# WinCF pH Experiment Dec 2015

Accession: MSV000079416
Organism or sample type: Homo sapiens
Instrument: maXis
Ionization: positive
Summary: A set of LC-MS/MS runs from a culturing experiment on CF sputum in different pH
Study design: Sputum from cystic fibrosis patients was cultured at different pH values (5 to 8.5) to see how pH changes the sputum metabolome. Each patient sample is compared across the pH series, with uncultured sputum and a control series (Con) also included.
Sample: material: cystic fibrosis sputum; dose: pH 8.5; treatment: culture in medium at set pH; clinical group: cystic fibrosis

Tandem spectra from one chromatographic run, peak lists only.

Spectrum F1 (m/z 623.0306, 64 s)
ms2 <- data.frame(mz = c(623.032, 559.010, 558.023, 546.192, 540.006, 534.671, 500.925, 481.360, 477.980, 456.205, 415.974, 365.139, 341.926, 336.843, 327.190, 319.142, 291.940, 243.046, 210.099, 198.051, 174.040, 147.073),
  intensity = c(999, 530, 500, 589, 859, 569, 549, 490, 700, 459, 479, 540, 549, 510, 560, 660, 470, 600, 549, 580, 560, 580))

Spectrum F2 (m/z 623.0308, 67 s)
ms2 <- data.frame(mz = c(623.035, 620.256, 541.648, 540.003, 500.961, 500.285, 495.277, 464.865, 436.039, 415.980, 361.270, 360.995, 331.961, 323.128, 287.939, 229.129, 213.083, 182.047, 175.030, 168.065, 155.154, 136.063),
  intensity = c(999, 363, 400, 836, 348, 407, 392, 377, 466, 429, 348, 363, 407, 459, 355, 414, 348, 385, 518, 414, 377, 363))

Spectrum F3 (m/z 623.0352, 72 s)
ms2 <- data.frame(mz = c(623.031, 620.732, 577.095, 540.081, 540.019, 484.716, 481.182, 475.985, 449.938, 393.960, 378.137, 376.925, 355.914, 333.034, 310.070, 299.193, 298.062, 289.937, 278.151, 271.926, 265.944, 256.100),
  intensity = c(987, 718, 602, 653, 999, 897, 769, 807, 781, 705, 781, 987, 730, 705, 602, 576, 653, 730, 576, 589, 666, 756))

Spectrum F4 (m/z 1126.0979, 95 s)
ms2 <- data.frame(mz = c(1027.989, 950.633, 943.985, 923.052, 922.977, 922.000, 865.058, 861.425, 571.487, 277.170, 227.085, 206.100, 205.096, 189.074, 188.071, 182.960, 159.092, 146.926, 146.056, 144.088, 118.065, 115.056),
  intensity = c(47, 38, 69, 49, 43, 105, 45, 62, 42, 53, 57, 191, 999, 46, 450, 58, 100, 80, 59, 54, 54, 61))

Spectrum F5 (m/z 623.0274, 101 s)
ms2 <- data.frame(mz = c(623.022, 540.006, 502.033, 498.756, 477.982, 465.161, 455.984, 443.920, 417.376, 384.246, 380.003, 379.360, 371.043, 357.975, 271.254, 243.040, 229.918, 227.069, 210.056, 188.064, 187.084, 146.063),
  intensity = c(999, 384, 137, 127, 144, 154, 150, 177, 154, 194, 150, 154, 254, 140, 154, 220, 134, 154, 160, 140, 140, 154))

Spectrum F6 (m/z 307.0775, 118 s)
ms2 <- data.frame(mz = c(264.924, 251.061, 222.998, 218.879, 215.933, 207.113, 201.120, 176.936, 160.964, 153.063, 152.057, 149.101, 146.996, 145.077, 143.115, 141.002, 136.062, 135.029, 119.035, 110.035, 98.976, 97.028),
  intensity = c(122, 151, 147, 122, 145, 133, 133, 151, 174, 301, 766, 174, 133, 131, 115, 115, 999, 235, 129, 133, 118, 215))

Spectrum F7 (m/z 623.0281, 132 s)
ms2 <- data.frame(mz = c(623.032, 572.238, 569.284, 558.016, 539.999, 477.975, 460.081, 457.968, 444.003, 435.076, 430.865, 413.050, 402.042, 345.172, 343.895, 337.109, 331.952, 268.922, 251.004, 243.930, 233.090, 122.057),
  intensity = c(999, 209, 159, 148, 482, 289, 156, 144, 133, 273, 152, 232, 167, 141, 175, 175, 205, 228, 182, 171, 178, 213))

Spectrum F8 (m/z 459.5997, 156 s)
ms2 <- data.frame(mz = c(440.254, 349.072, 348.067, 325.272, 298.144, 257.075, 254.105, 232.082, 231.096, 221.085, 193.050, 158.134, 156.079, 153.062, 152.056, 149.052, 136.061, 129.100, 127.091, 112.051, 109.099, 98.037),
  intensity = c(125, 114, 137, 129, 145, 133, 131, 163, 129, 147, 116, 161, 127, 143, 999, 120, 544, 114, 131, 529, 129, 200))

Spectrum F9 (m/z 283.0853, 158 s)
ms2 <- data.frame(mz = c(274.051, 237.135, 229.002, 222.102, 219.179, 219.032, 213.124, 213.092, 213.060, 205.186, 192.073, 177.042, 171.109, 164.066, 148.078, 142.125, 137.061, 136.061, 129.101, 124.071, 116.073, 99.041),
  intensity = c(140, 130, 142, 125, 127, 134, 140, 132, 119, 125, 142, 121, 134, 132, 142, 134, 245, 999, 117, 125, 142, 125))

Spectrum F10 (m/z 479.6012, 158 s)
ms2 <- data.frame(mz = c(464.209, 441.189, 429.785, 421.165, 405.197, 398.196, 361.247, 348.081, 255.121, 202.869, 198.045, 187.103, 175.011, 171.143, 156.074, 152.056, 151.076, 145.098, 136.061, 127.083, 124.086, 121.088),
  intensity = c(117, 117, 134, 117, 134, 151, 147, 151, 188, 123, 132, 138, 151, 117, 117, 999, 130, 153, 779, 123, 151, 138))

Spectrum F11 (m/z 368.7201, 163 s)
ms2 <- data.frame(mz = c(364.235, 351.095, 323.205, 308.161, 260.083, 259.109, 245.166, 244.162, 241.132, 227.153, 226.155, 187.105, 138.050, 136.079, 136.061, 131.081, 129.102, 123.120, 116.101, 115.917, 112.053, 110.076),
  intensity = c(161, 143, 206, 150, 174, 152, 152, 341, 161, 150, 339, 284, 143, 152, 245, 161, 999, 161, 211, 143, 154, 178))

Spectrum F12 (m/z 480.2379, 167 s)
ms2 <- data.frame(mz = c(423.869, 366.852, 352.180, 344.655, 325.157, 315.162, 283.326, 230.113, 211.114, 189.086, 187.069, 186.125, 163.107, 160.084, 155.080, 152.056, 143.116, 136.061, 129.103, 127.084, 127.051, 110.037),
  intensity = c(175, 180, 213, 168, 182, 166, 166, 255, 190, 255, 204, 255, 178, 164, 192, 222, 999, 253, 292, 236, 307, 194))

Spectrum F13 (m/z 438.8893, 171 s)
ms2 <- data.frame(mz = c(395.729, 386.213, 360.092, 353.210, 317.668, 285.156, 282.119, 261.132, 233.101, 222.105, 217.076, 213.118, 211.143, 172.112, 171.070, 156.079, 155.081, 143.084, 130.053, 129.101, 127.085, 110.071),
  intensity = c(316, 316, 308, 512, 504, 312, 637, 316, 308, 320, 358, 441, 458, 316, 366, 524, 366, 304, 329, 400, 999, 379))

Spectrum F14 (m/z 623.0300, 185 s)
ms2 <- data.frame(mz = c(623.035, 619.716, 545.267, 537.469, 527.286, 482.718, 431.171, 416.199, 385.666, 355.066, 315.120, 288.135, 216.091, 203.101, 189.117, 173.052, 172.104, 155.082, 147.114, 127.087, 126.020, 112.049),
  intensity = c(999, 277, 374, 246, 261, 338, 307, 328, 266, 251, 318, 333, 425, 471, 287, 343, 307, 348, 266, 246, 302, 312))

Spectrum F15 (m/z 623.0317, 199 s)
ms2 <- data.frame(mz = c(623.026, 558.023, 557.206, 540.018, 530.825, 524.828, 485.100, 475.940, 474.229, 461.160, 448.993, 442.776, 418.871, 413.979, 368.759, 365.947, 351.967, 299.987, 295.152, 232.084, 215.136, 142.939),
  intensity = c(999, 309, 303, 329, 438, 296, 264, 316, 361, 290, 322, 251, 367, 258, 251, 387, 303, 367, 296, 264, 303, 419))

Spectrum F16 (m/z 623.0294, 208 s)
ms2 <- data.frame(mz = c(623.034, 621.286, 557.999, 548.098, 539.995, 496.919, 487.700, 480.122, 465.937, 415.984, 393.971, 391.127, 355.077, 339.229, 318.123, 274.087, 268.143, 242.159, 203.096, 187.916, 142.052, 129.051),
  intensity = c(999, 327, 739, 327, 428, 336, 369, 319, 512, 327, 302, 453, 428, 529, 420, 395, 529, 386, 453, 353, 479, 462))

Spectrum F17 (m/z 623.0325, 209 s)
ms2 <- data.frame(mz = c(623.030, 509.068, 459.215, 442.919, 415.887, 411.871, 410.202, 344.998, 333.153, 330.155, 318.968, 313.207, 265.108, 262.100, 234.139, 202.083, 201.117, 199.051, 185.090, 147.073, 129.055, 112.050),
  intensity = c(999, 427, 365, 264, 264, 264, 309, 303, 264, 359, 292, 253, 253, 275, 449, 320, 314, 253, 404, 320, 264, 314))

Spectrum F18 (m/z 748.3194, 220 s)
ms2 <- data.frame(mz = c(591.630, 534.212, 533.207, 532.204, 514.199, 505.216, 504.210, 487.185, 486.205, 484.212, 456.207, 434.142, 433.135, 415.130, 405.206, 402.167, 401.161, 346.147, 217.117, 213.123, 189.086, 183.086),
  intensity = c(144, 175, 450, 999, 260, 179, 402, 173, 162, 150, 158, 156, 539, 235, 175, 154, 246, 198, 891, 216, 214, 142))

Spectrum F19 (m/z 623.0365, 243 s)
ms2 <- data.frame(mz = c(623.033, 525.234, 501.187, 475.993, 468.812, 465.040, 455.996, 428.911, 415.974, 399.665, 354.946, 343.081, 329.877, 316.119, 268.172, 211.106, 200.112, 171.081, 159.076, 136.060, 132.104, 121.088),
  intensity = c(999, 278, 313, 479, 313, 278, 349, 437, 343, 296, 307, 313, 290, 272, 384, 355, 390, 272, 426, 296, 420, 396))

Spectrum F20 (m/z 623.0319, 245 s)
ms2 <- data.frame(mz = c(623.030, 592.768, 552.201, 547.047, 540.012, 524.237, 472.132, 434.981, 377.191, 365.849, 355.194, 322.132, 281.134, 231.793, 229.116, 225.069, 181.104, 169.092, 136.074, 123.089, 110.062, 104.053),
  intensity = c(634, 548, 682, 528, 999, 480, 615, 509, 586, 624, 557, 567, 673, 586, 490, 519, 509, 480, 490, 701, 490, 634))

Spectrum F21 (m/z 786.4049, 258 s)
ms2 <- data.frame(mz = c(762.894, 743.651, 623.289, 613.811, 571.553, 526.237, 469.234, 412.056, 392.193, 355.060, 319.145, 313.228, 313.168, 309.195, 300.154, 250.132, 217.080, 204.085, 203.107, 189.082, 166.082, 136.040),
  intensity = c(112, 134, 163, 110, 128, 120, 128, 140, 118, 297, 122, 110, 130, 124, 999, 110, 132, 126, 122, 110, 110, 126))

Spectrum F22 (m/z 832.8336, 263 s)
ms2 <- data.frame(mz = c(830.354, 700.367, 683.254, 653.148, 621.216, 584.216, 556.258, 456.178, 432.306, 399.220, 374.135, 366.138, 353.031, 232.132, 231.173, 230.154, 229.153, 223.054, 183.145, 163.062, 152.054, 135.003),
  intensity = c(85, 135, 87, 85, 103, 137, 129, 97, 91, 121, 105, 107, 117, 93, 101, 234, 999, 87, 117, 129, 145, 121))

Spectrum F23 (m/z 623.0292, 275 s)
ms2 <- data.frame(mz = c(623.034, 559.126, 539.996, 533.870, 496.223, 485.047, 404.996, 352.896, 341.150, 318.218, 306.972, 288.209, 285.011, 270.155, 243.133, 233.154, 230.119, 217.141, 217.071, 212.132, 185.163, 129.105),
  intensity = c(999, 366, 314, 356, 288, 356, 298, 288, 340, 351, 319, 314, 319, 361, 288, 335, 466, 371, 288, 309, 371, 361))

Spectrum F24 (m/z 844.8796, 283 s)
ms2 <- data.frame(mz = c(843.376, 843.134, 842.998, 838.336, 838.054, 836.817, 771.571, 696.054, 682.324, 666.347, 643.601, 641.052, 604.044, 598.035, 576.205, 567.923, 540.926, 527.181, 289.246, 204.082, 203.104, 182.084),
  intensity = c(999, 879, 251, 166, 149, 144, 146, 132, 166, 134, 136, 202, 144, 149, 151, 166, 134, 127, 175, 136, 173, 175))

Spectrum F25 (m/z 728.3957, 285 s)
ms2 <- data.frame(mz = c(575.323, 514.260, 475.273, 459.262, 436.221, 415.198, 414.197, 406.089, 401.180, 387.209, 274.119, 247.107, 235.113, 230.153, 229.154, 229.122, 217.115, 215.139, 199.182, 159.092, 129.102, 120.080),
  intensity = c(102, 159, 114, 145, 107, 141, 110, 127, 136, 140, 190, 125, 119, 151, 999, 109, 104, 348, 114, 146, 171, 110))

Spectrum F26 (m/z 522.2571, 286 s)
ms2 <- data.frame(mz = c(417.210, 413.210, 399.196, 395.475, 350.678, 326.168, 304.109, 303.155, 302.147, 298.172, 297.352, 292.174, 286.093, 256.144, 227.097, 215.145, 203.062, 188.083, 169.141, 166.091, 143.136, 120.080),
  intensity = c(172, 152, 190, 159, 147, 566, 177, 315, 999, 236, 159, 159, 249, 324, 301, 177, 150, 179, 165, 165, 197, 301))

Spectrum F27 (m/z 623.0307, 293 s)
ms2 <- data.frame(mz = c(623.036, 608.954, 607.954, 606.950, 605.973, 558.018, 543.023, 540.016, 538.898, 494.812, 478.012, 465.070, 412.196, 377.011, 376.149, 290.942, 201.168, 152.059, 147.061, 133.083, 131.116, 115.088),
  intensity = c(722, 438, 985, 620, 999, 467, 452, 496, 642, 438, 474, 474, 474, 481, 445, 569, 569, 503, 438, 438, 445, 445))

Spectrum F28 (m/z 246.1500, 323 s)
ms2 <- data.frame(mz = c(244.169, 185.131, 173.081, 172.074, 160.069, 159.067, 158.054, 146.057, 144.957, 142.158, 138.104, 136.109, 131.065, 130.064, 129.051, 120.044, 119.086, 117.058, 109.101, 107.084, 97.102, 87.020),
  intensity = c(603, 53, 197, 243, 263, 999, 48, 42, 53, 47, 41, 51, 42, 62, 42, 90, 45, 53, 52, 58, 44, 60))

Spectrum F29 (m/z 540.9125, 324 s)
ms2 <- data.frame(mz = c(540.911, 538.918, 438.195, 383.011, 382.090, 382.030, 381.028, 380.029, 379.033, 369.191, 355.988, 355.947, 354.945, 353.953, 352.945, 277.057, 265.139, 211.071, 210.069, 200.953, 154.002, 152.999),
  intensity = c(531, 172, 147, 124, 127, 133, 692, 203, 579, 117, 212, 176, 999, 219, 846, 120, 113, 213, 258, 144, 122, 337))

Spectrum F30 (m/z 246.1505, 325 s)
ms2 <- data.frame(mz = c(244.168, 198.087, 186.089, 175.077, 173.082, 172.075, 161.080, 161.012, 160.071, 159.068, 158.059, 146.031, 142.066, 132.076, 131.075, 131.000, 127.004, 121.102, 114.934, 109.070, 107.087, 101.952),
  intensity = c(999, 50, 67, 52, 89, 379, 44, 42, 329, 865, 46, 39, 39, 41, 46, 40, 42, 52, 43, 51, 49, 43))

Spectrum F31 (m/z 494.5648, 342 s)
ms2 <- data.frame(mz = c(494.562, 475.356, 356.067, 351.248, 346.991, 345.135, 341.081, 338.216, 324.319, 319.934, 302.164, 264.270, 261.148, 251.004, 226.246, 213.975, 210.119, 185.096, 184.988, 184.075, 155.102, 120.067),
  intensity = c(999, 119, 116, 123, 135, 125, 123, 141, 137, 128, 128, 148, 139, 132, 119, 160, 112, 130, 114, 144, 135, 141))

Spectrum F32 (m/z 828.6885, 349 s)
ms2 <- data.frame(mz = c(826.567, 648.629, 644.737, 630.623, 589.090, 577.142, 551.500, 453.178, 437.185, 414.323, 366.130, 321.194, 283.286, 282.280, 274.061, 265.271, 264.269, 252.265, 185.074, 184.073, 167.097, 125.033),
  intensity = c(90, 94, 96, 90, 80, 102, 97, 82, 92, 83, 80, 83, 78, 82, 97, 111, 155, 109, 410, 999, 102, 75))

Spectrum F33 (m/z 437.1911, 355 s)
ms2 <- data.frame(mz = c(437.191, 409.148, 379.182, 353.125, 324.244, 303.120, 299.168, 294.988, 274.976, 209.137, 199.129, 184.070, 166.071, 164.923, 158.920, 150.092, 137.087, 133.099, 122.026, 121.064, 121.038, 116.086),
  intensity = c(999, 132, 107, 135, 111, 119, 102, 113, 100, 141, 107, 280, 117, 119, 109, 159, 109, 122, 111, 120, 102, 107))

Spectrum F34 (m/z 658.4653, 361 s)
ms2 <- data.frame(mz = c(559.169, 524.965, 479.281, 466.756, 437.198, 436.694, 415.299, 391.965, 353.192, 340.149, 337.215, 261.082, 245.267, 244.260, 221.120, 195.135, 176.069, 175.119, 157.024, 129.104, 111.078, 106.060),
  intensity = c(85, 77, 86, 77, 155, 93, 98, 134, 85, 77, 86, 83, 340, 999, 88, 73, 107, 80, 79, 91, 80, 76))

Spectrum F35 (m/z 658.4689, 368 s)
ms2 <- data.frame(mz = c(598.872, 531.815, 437.189, 435.312, 429.521, 413.292, 404.784, 377.167, 367.310, 337.237, 337.102, 323.968, 302.260, 247.109, 245.264, 244.262, 237.129, 232.114, 197.126, 136.064, 132.012, 120.069),
  intensity = c(65, 79, 136, 80, 68, 75, 74, 67, 74, 72, 75, 74, 69, 68, 284, 999, 63, 63, 63, 70, 72, 71))

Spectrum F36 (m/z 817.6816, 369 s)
ms2 <- data.frame(mz = c(731.267, 716.096, 697.787, 680.114, 469.100, 438.183, 437.196, 415.206, 412.246, 407.312, 405.257, 374.196, 335.239, 313.946, 272.034, 185.076, 184.073, 163.052, 146.871, 124.998, 101.071, 98.064),
  intensity = c(81, 68, 55, 76, 68, 71, 80, 66, 71, 69, 60, 86, 61, 61, 75, 152, 999, 71, 103, 69, 66, 74))

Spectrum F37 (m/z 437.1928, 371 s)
ms2 <- data.frame(mz = c(437.192, 380.367, 377.187, 374.193, 337.105, 312.187, 304.300, 304.124, 303.119, 302.064, 295.719, 284.291, 273.114, 268.306, 241.128, 185.017, 184.078, 153.160, 143.125, 126.090, 117.076, 87.104),
  intensity = c(999, 71, 61, 63, 62, 63, 59, 119, 232, 62, 66, 64, 69, 61, 61, 63, 70, 73, 63, 57, 59, 63))

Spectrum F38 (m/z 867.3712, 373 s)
ms2 <- data.frame(mz = c(456.174, 455.167, 454.169, 453.167),
  intensity = c(52, 122, 189, 999))

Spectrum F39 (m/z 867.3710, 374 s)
ms2 <- data.frame(mz = c(456.169, 455.169, 454.291, 454.171, 453.167, 437.192),
  intensity = c(73, 169, 38, 366, 999, 89))

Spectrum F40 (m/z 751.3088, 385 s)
ms2 <- data.frame(mz = c(553.173, 513.194, 495.976, 453.233, 439.200, 438.250, 438.195, 437.337, 437.192, 424.255, 361.287, 339.277, 339.121, 338.110, 337.104, 285.223, 204.088, 185.074, 184.073, 177.164, 142.937, 129.100),
  intensity = c(46, 43, 36, 39, 70, 43, 227, 37, 999, 40, 41, 36, 48, 87, 392, 43, 69, 82, 76, 38, 35, 45))

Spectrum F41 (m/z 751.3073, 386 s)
ms2 <- data.frame(mz = c(696.532, 625.151, 477.277, 438.197, 438.136, 437.193, 435.200, 419.857, 387.287, 363.298, 353.068, 341.216, 338.107, 337.104, 316.314, 187.075, 184.073, 168.057, 159.112, 126.051, 120.076, 105.067),
  intensity = c(54, 55, 58, 280, 58, 999, 110, 55, 59, 57, 55, 54, 160, 739, 56, 72, 251, 65, 67, 69, 67, 54))

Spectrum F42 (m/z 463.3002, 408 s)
ms2 <- data.frame(mz = c(463.298, 460.191, 419.254, 345.134, 314.019, 292.301, 264.131, 261.164, 250.085, 244.275, 235.161, 225.078, 213.100, 195.174, 195.093, 184.075, 177.007, 158.089, 130.080, 128.115, 121.053, 105.069),
  intensity = c(999, 110, 134, 110, 133, 111, 140, 99, 103, 115, 104, 103, 101, 106, 111, 179, 111, 101, 120, 141, 104, 124))

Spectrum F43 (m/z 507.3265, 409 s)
ms2 <- data.frame(mz = c(507.327, 475.196, 462.272, 412.266, 341.301, 313.224, 313.066, 296.116, 294.322, 287.174, 274.930, 249.924, 240.101, 211.137, 195.013, 184.072, 183.837, 178.001, 156.079, 117.065, 105.118, 104.109),
  intensity = c(999, 154, 201, 164, 164, 144, 179, 166, 157, 199, 152, 189, 139, 209, 171, 378, 164, 147, 174, 174, 142, 276))

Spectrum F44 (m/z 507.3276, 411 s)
ms2 <- data.frame(mz = c(507.327, 496.333, 491.276, 422.423, 406.718, 362.249, 321.208, 313.080, 286.319, 270.315, 214.103, 213.164, 205.138, 197.056, 184.073, 175.108, 153.997, 133.063, 120.084, 105.116, 104.106, 95.085),
  intensity = c(999, 168, 170, 128, 132, 136, 207, 140, 140, 134, 132, 122, 160, 136, 373, 138, 130, 138, 199, 140, 181, 136))

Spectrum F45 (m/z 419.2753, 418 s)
ms2 <- data.frame(mz = c(419.274, 372.245, 339.223, 293.293, 264.265, 254.156, 229.104, 226.168, 223.137, 187.148, 184.070, 181.026, 154.946, 149.027, 146.979, 146.096, 137.094, 129.139, 125.104, 121.066, 109.102, 96.998),
  intensity = c(999, 113, 171, 92, 141, 102, 110, 100, 100, 90, 192, 97, 103, 90, 102, 103, 105, 90, 112, 92, 102, 90))

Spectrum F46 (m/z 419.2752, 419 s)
ms2 <- data.frame(mz = c(419.274, 364.298, 355.204, 339.210, 331.212, 321.138, 315.306, 303.194, 259.140, 221.122, 221.050, 206.047, 205.100, 195.154, 184.070, 166.063, 149.024, 148.061, 142.059, 132.101, 123.118, 122.097),
  intensity = c(999, 127, 127, 153, 134, 283, 127, 132, 145, 155, 183, 127, 125, 147, 199, 175, 205, 147, 132, 125, 138, 136))

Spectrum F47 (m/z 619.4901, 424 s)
ms2 <- data.frame(mz = c(545.295, 468.967, 366.137, 365.358, 365.137, 352.282, 343.227, 342.242, 341.300, 339.238, 335.214, 322.242, 321.306, 321.239, 319.255, 319.222, 319.189, 317.213, 247.202, 209.037, 184.077, 105.073),
  intensity = c(30, 33, 54, 30, 57, 37, 31, 38, 46, 110, 46, 136, 35, 999, 31, 76, 36, 43, 32, 37, 55, 31))

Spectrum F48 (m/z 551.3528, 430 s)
ms2 <- data.frame(mz = c(551.356, 462.262, 461.260, 438.341, 434.325, 384.203, 338.201, 321.241, 315.123, 293.201, 291.217, 256.845, 256.297, 254.832, 249.236, 242.290, 184.070, 166.086, 147.107, 140.071, 124.995, 120.082),
  intensity = c(999, 193, 152, 116, 118, 122, 120, 120, 120, 133, 135, 145, 120, 118, 116, 122, 251, 129, 116, 135, 127, 218))

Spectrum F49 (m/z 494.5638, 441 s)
ms2 <- data.frame(mz = c(494.565, 492.378, 407.356, 401.149, 379.355, 355.320, 326.154, 323.263, 320.329, 301.124, 293.205, 275.200, 221.220, 210.188, 209.189, 208.035, 192.076, 184.071, 167.033, 156.049, 133.067, 98.984),
  intensity = c(999, 97, 82, 80, 84, 136, 76, 80, 73, 100, 80, 77, 80, 73, 90, 104, 90, 97, 79, 84, 97, 89))

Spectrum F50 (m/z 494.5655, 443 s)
ms2 <- data.frame(mz = c(494.564, 476.183, 425.156, 420.329, 418.208, 355.324, 355.208, 337.200, 336.893, 316.275, 304.289, 303.153, 277.709, 270.313, 193.080, 186.079, 185.077, 184.070, 155.016, 127.006, 125.142, 104.103),
  intensity = c(999, 76, 120, 75, 76, 163, 71, 66, 65, 68, 90, 80, 69, 73, 80, 64, 74, 321, 81, 68, 78, 97))

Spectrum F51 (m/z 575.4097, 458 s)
ms2 <- data.frame(mz = c(575.410, 418.314, 389.340, 389.261, 378.778, 336.295, 322.245, 321.237, 314.947, 313.213, 306.237, 301.140, 300.814, 296.827, 291.225, 286.309, 282.269, 279.271, 270.314, 240.027, 140.066, 133.097),
  intensity = c(999, 134, 119, 123, 129, 138, 132, 388, 117, 121, 123, 130, 117, 127, 177, 205, 140, 127, 138, 123, 129, 111))

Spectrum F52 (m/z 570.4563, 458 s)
ms2 <- data.frame(mz = c(553.093, 476.330, 451.401, 341.308, 327.210, 300.287, 291.200, 291.111, 287.311, 286.306, 274.119, 271.324, 270.312, 264.268, 252.142, 245.060, 235.793, 142.941, 134.092, 133.088, 133.033, 103.043),
  intensity = c(131, 137, 155, 141, 207, 141, 133, 123, 185, 216, 123, 165, 621, 125, 258, 127, 149, 129, 123, 999, 147, 157))

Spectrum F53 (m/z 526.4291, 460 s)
ms2 <- data.frame(mz = c(511.336, 478.340, 463.305, 462.351, 404.368, 296.345, 272.285, 270.315, 269.104, 254.290, 242.216, 184.072, 178.114, 177.113, 168.060, 164.917, 159.118, 158.905, 134.089, 133.085, 107.083, 105.109),
  intensity = c(291, 181, 137, 166, 157, 155, 249, 314, 139, 141, 172, 331, 146, 197, 134, 148, 170, 155, 132, 999, 152, 155))

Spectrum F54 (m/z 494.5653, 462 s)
ms2 <- data.frame(mz = c(494.566, 492.519, 459.794, 432.856, 365.179, 356.228, 338.343, 320.332, 307.121, 282.189, 280.299, 270.313, 265.263, 264.263, 255.712, 239.098, 230.119, 229.011, 184.069, 158.995, 133.085, 125.089),
  intensity = c(999, 36, 35, 53, 41, 35, 40, 36, 36, 34, 39, 56, 36, 39, 45, 38, 34, 36, 36, 38, 66, 37))

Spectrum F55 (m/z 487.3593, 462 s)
ms2 <- data.frame(mz = c(487.360, 484.251, 398.311, 364.990, 355.275, 313.210, 311.987, 305.163, 273.176, 259.285, 228.999, 181.082, 162.124, 162.058, 155.094, 148.078, 140.078, 139.084, 127.149, 123.100, 107.086, 102.057),
  intensity = c(999, 72, 64, 65, 77, 76, 70, 63, 63, 62, 63, 73, 76, 74, 61, 67, 64, 66, 86, 62, 62, 66))

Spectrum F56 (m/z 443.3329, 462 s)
ms2 <- data.frame(mz = c(443.333, 412.790, 410.226, 341.176, 300.176, 296.291, 264.243, 262.959, 262.141, 261.125, 258.282, 252.151, 215.104, 202.164, 180.950, 180.097, 163.016, 147.114, 142.014, 137.059, 132.099, 122.097),
  intensity = c(999, 89, 90, 107, 86, 157, 95, 98, 103, 87, 100, 98, 87, 100, 86, 84, 112, 101, 95, 110, 89, 98))

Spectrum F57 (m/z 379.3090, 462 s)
ms2 <- data.frame(mz = c(379.308, 360.346, 337.203, 322.345, 264.269, 261.218, 247.751, 242.104, 240.135, 239.120, 185.136, 184.073, 183.089, 149.132, 135.079, 125.093, 125.078, 124.998, 123.061, 107.053, 106.074, 92.080),
  intensity = c(999, 161, 205, 104, 192, 116, 112, 103, 114, 104, 125, 292, 116, 103, 112, 114, 104, 118, 167, 137, 108, 163))

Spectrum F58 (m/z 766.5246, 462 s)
ms2 <- data.frame(mz = c(762.598, 637.322, 630.419, 607.485, 590.475, 564.436, 507.396, 489.414, 479.333, 476.331, 468.370, 467.369, 442.856, 425.200, 334.264, 272.289, 263.118, 204.089, 186.077, 185.076, 184.073, 121.069),
  intensity = c(92, 72, 92, 122, 82, 82, 133, 76, 71, 87, 131, 230, 91, 72, 70, 71, 76, 184, 119, 296, 999, 95))

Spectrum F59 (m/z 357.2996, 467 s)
ms2 <- data.frame(mz = c(355.279, 341.243, 340.358, 338.335, 321.271, 314.343, 298.137, 265.246, 263.227, 254.281, 216.132, 199.148, 184.071, 165.091, 163.145, 163.073, 150.126, 149.137, 135.114, 131.007, 102.055, 101.041),
  intensity = c(999, 249, 133, 543, 140, 153, 137, 168, 142, 412, 144, 131, 264, 148, 166, 142, 157, 164, 242, 181, 303, 131))

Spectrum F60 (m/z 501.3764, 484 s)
ms2 <- data.frame(mz = c(501.374, 466.193, 455.444, 441.380, 437.870, 399.255, 397.276, 375.354, 372.759, 347.257, 328.301, 297.300, 249.195, 245.101, 221.125, 219.164, 209.114, 179.116, 170.101, 129.090, 124.088, 103.122),
  intensity = c(999, 109, 92, 109, 120, 95, 99, 189, 101, 101, 99, 107, 99, 94, 116, 97, 94, 94, 105, 137, 123, 103))

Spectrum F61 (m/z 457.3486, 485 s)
ms2 <- data.frame(mz = c(457.350, 455.242, 438.515, 438.339, 394.342, 393.326, 341.308, 325.310, 244.135, 222.019, 204.128, 189.035, 188.066, 177.163, 174.146, 162.948, 144.086, 131.000, 129.089, 127.154, 111.078, 109.098),
  intensity = c(999, 119, 115, 226, 113, 137, 113, 349, 119, 117, 122, 140, 113, 145, 302, 110, 131, 122, 156, 183, 122, 113))

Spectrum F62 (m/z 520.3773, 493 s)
ms2 <- data.frame(mz = c(478.331, 459.295, 417.277, 383.420, 383.353, 379.289, 379.262, 350.026, 348.362, 348.273, 343.198, 334.322, 309.275, 265.124, 233.229, 213.088, 195.168, 181.029, 155.008, 142.028, 133.090, 123.122),
  intensity = c(202, 146, 167, 146, 141, 146, 158, 139, 999, 202, 146, 190, 141, 155, 139, 132, 132, 151, 526, 137, 139, 139))

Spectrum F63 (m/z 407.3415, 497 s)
ms2 <- data.frame(mz = c(407.341, 405.364, 387.135, 371.252, 363.286, 362.351, 347.309, 319.187, 313.812, 312.942, 311.194, 265.269, 264.322, 264.268, 209.091, 185.077, 184.072, 163.016, 149.100, 137.108, 136.118, 126.087),
  intensity = c(999, 22, 24, 26, 21, 24, 24, 23, 28, 23, 21, 95, 24, 108, 24, 35, 287, 31, 31, 25, 27, 21))
